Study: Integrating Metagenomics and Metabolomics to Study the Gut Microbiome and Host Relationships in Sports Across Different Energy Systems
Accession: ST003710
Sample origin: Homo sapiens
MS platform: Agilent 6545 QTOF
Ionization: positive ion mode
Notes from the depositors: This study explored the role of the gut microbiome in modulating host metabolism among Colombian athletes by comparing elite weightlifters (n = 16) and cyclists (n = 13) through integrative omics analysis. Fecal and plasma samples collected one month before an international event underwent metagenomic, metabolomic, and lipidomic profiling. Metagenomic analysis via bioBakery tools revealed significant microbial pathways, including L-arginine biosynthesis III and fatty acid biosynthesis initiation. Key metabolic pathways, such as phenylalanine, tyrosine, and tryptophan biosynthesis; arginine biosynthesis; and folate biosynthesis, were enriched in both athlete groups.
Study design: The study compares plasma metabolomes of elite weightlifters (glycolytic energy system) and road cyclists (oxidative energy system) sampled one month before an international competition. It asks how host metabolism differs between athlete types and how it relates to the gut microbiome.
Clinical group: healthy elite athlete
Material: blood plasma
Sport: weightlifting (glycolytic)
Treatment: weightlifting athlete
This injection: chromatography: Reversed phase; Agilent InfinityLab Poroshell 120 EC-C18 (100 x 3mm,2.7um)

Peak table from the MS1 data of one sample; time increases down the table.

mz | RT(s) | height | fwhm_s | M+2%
281.173 | 743 | 5.3e3 | 5 | -
369.384 | 743 | 4.1e3 | 7 | -
544.388 | 743 | 3.0e3 | 5 | -
324.364 | 743 | 2.3e3 | 6 | -
129.055 | 743 | 2.1e3 | 6 | -
440.410 | 743 | 1.8e3 | 4 | -
464.315 | 744 | 8.3e3 | 5 | -
83.049 | 744 | 3.1e3 | 5 | -
506.326 | 744 | 1.3e3 | 5 | -
465.172 | 744 | 1.2e3 | 19 | -
522.877 | 745 | 3.8e3 | 4 | -
98.972 | 745 | 1.2e3 | 15 | -
530.359 | 746 | 6.1e3 | 5 | -
194.118 | 746 | 4.0e3 | 67 | -
360.363 | 746 | 3.1e3 | 6 | -
599.152 | 746 | 2.3e3 | 7 | -
609.274 | 746 | 2.1e3 | 5 | -
576.162 | 746 | 2.0e3 | 8 | -
648.307 | 746 | 1.8e3 | 5 | -
346.009 | 746 | 1.6e3 | 56 | -
552.325 | 746 | 1.3e3 | 5 | -
57.070 | 746 | 1.3e3 | 7 | -
104.107 | 747 | 8.6e3 | 6 | -
500.362 | 747 | 4.5e3 | 4 | -
225.043 | 747 | 3.3e3 | 5 | -
632.263 | 747 | 2.4e3 | 5 | -
492.347 | 747 | 2.2e3 | 6 | -
491.846 | 747 | 2.0e3 | 6 | -
570.353 | 748 | 5.8e3 | 5 | -
478.348 | 748 | 4.7e3 | 6 | -
288.254 | 748 | 1.2e3 | 6 | -
469.836 | 749 | 3.5e3 | 6 | -
259.112 | 749 | 3.0e3 | 5 | -
343.193 | 749 | 1.3e3 | 12 | -
270.316 | 750 | 8.2e3 | 7 | -
806.569 | 750 | 5.2e3 | 28 | -
448.323 | 750 | 3.0e3 | 4 | -
894.637 | 750 | 1.8e3 | 4 | -
98.951 | 750 | 1.4e3 | 28 | -
456.334 | 751 | 3.4e3 | 7 | -
447.823 | 751 | 3.2e3 | 5 | -
850.611 | 752 | 3.3e3 | 6 | -
161.096 | 752 | 3.1e3 | 5 | -
273.185 | 752 | 2.9e3 | 5 | -
417.296 | 752 | 1.7e3 | 4 | -
149.045 | 753 | 8.9e3 | 5 | -
411.094 | 753 | 4.8e3 | 7 | -
425.810 | 753 | 3.2e3 | 6 | -
459.180 | 753 | 2.6e3 | 7 | -
434.324 | 753 | 2.4e3 | 4 | -
452.312 | 753 | 1.7e3 | 4 | -
102.955 | 753 | 1.3e3 | 57 | -
395.280 | 753 | 1.3e3 | 6 | -
371.101 | 754 | 8.7e3 | 4 | -
297.083 | 754 | 8.1e3 | 4 | -
319.286 | 754 | 4.2e3 | 8 | -
207.033 | 754 | 4.0e3 | 8 | -
443.206 | 754 | 3.5e3 | 6 | -
324.363 | 754 | 3.5e3 | 11 | -
226.044 | 754 | 3.4e3 | 6 | -
209.012 | 754 | 2.8e3 | 4 | -
327.196 | 754 | 2.1e3 | 7 | -
149.059 | 754 | 2.0e3 | 10 | -
403.797 | 754 | 1.9e3 | 4 | -
283.049 | 754 | 1.8e3 | 6 | -
325.366 | 754 | 1.5e3 | 6 | -
123.117 | 754 | 1.4e3 | 30 | -
282.053 | 754 | 4.3e3 | 5 | -
341.268 | 754 | 2.1e3 | 8 | -
239.200 | 754 | 1.8e3 | 7 | -
299.061 | 754 | 1.4e3 | 5 | -
421.223 | 755 | 1.8e3 | 7 | -
399.179 | 756 | 2.7e3 | 7 | -
383.226 | 756 | 2.2e3 | 6 | -
598.281 | 756 | 2.2e3 | 4 | -
313.155 | 756 | 2.0e3 | 4 | -
590.383 | 757 | 8.5e3 | 4 | -
93.034 | 757 | 8.3e3 | 5 | -
301.141 | 757 | 8.1e3 | 5 | -
139.003 | 757 | 7.9e3 | 4 | -
259.154 | 757 | 7.4e3 | 5 | -
360.363 | 757 | 5.4e3 | 6 | -
809.647 | 757 | 5.2e3 | 8 | -
68.997 | 757 | 3.1e3 | 6 | -
780.589 | 757 | 2.9e3 | 16 | -
150.039 | 757 | 2.5e3 | 6 | -
771.572 | 757 | 2.2e3 | 8 | -
122.054 | 757 | 1.4e3 | 59 | -
860.489 | 757 | 1.3e3 | 7 | -
770.601 | 758 | 8.0e3 | 5 | -
834.601 | 758 | 8.0e3 | 6 | -
706.539 | 758 | 7.9e3 | 4 | -
796.619 | 758 | 7.8e3 | 6 | 18
811.666 | 758 | 6.8e3 | 4 | -
792.591 | 758 | 6.1e3 | 5 | -
757.622 | 758 | 6.0e3 | 6 | -
598.387 | 758 | 5.7e3 | 4 | -
729.591 | 758 | 5.5e3 | 5 | -
306.092 | 758 | 5.4e3 | 4 | -
813.684 | 758 | 5.1e3 | 6 | -
